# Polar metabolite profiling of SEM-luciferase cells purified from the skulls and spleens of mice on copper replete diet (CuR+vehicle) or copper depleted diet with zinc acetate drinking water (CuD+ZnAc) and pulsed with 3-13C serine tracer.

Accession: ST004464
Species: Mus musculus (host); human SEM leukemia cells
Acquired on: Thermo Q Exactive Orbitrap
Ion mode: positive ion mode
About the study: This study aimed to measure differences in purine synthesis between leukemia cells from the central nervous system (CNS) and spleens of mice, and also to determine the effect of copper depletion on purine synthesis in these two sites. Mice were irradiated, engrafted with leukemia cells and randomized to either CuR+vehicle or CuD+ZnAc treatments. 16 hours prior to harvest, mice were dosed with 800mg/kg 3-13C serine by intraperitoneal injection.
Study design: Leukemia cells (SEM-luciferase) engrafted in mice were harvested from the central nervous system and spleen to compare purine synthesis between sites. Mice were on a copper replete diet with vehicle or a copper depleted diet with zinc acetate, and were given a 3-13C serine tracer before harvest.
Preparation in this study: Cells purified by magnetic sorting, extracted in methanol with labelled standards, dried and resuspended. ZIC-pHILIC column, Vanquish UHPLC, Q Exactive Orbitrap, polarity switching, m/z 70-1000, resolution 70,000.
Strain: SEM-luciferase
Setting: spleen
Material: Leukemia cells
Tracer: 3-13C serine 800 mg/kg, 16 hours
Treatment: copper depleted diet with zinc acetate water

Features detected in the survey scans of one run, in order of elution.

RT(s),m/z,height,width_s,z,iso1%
167,706.559,3.5e5,34,-,-
167,798.599,2.7e5,25,-,-
167,839.604,2.7e5,15,-,-
167,506.224,2.5e5,23,-,-
167,862.598,2.4e5,13,-,-
167,700.494,2.3e5,37,-,-
167,771.538,2.3e5,14,-,-
167,87.511,2.2e5,13,-,-
167,87.063,2.2e5,16,-,-
167,778.541,2.0e5,7,-,-
167,426.346,1.9e5,10,-,-
168,910.821,7.3e5,13,-,-
168,665.430,2.8e5,54,-,-
168,533.354,2.3e5,21,-,-
168,72.080,2.3e5,25,-,-
169,912.820,2.9e5,9,-,-
169,255.200,2.4e5,57,-,-
170,279.049,6.4e5,13,-,-
170,166.097,6.1e5,17,-,-
170,209.100,4.2e5,16,-,-
170,359.188,3.9e5,19,-,-
170,901.834,3.9e5,7,-,-
170,505.948,3.5e5,11,-,-
170,234.129,3.5e5,23,-,-
170,505.381,3.1e5,14,-,-
170,74.060,3.0e5,40,-,-
170,126.054,2.8e5,17,-,-
170,438.195,2.8e5,14,-,-
170,148.096,2.5e5,6,-,-
170,518.223,2.3e5,11,-,-
170,774.602,2.2e5,29,-,-
170,112.075,2.1e5,48,-,-
170,184.132,1.9e5,14,-,-
171,868.859,1.2e6,13,1,41
171,905.866,7.1e5,13,1,48
171,894.823,4.8e5,14,-,-
171,431.011,4.0e5,25,-,-
171,153.065,3.7e5,18,-,-
171,456.891,3.1e5,21,-,-
171,313.131,3.0e5,91,-,-
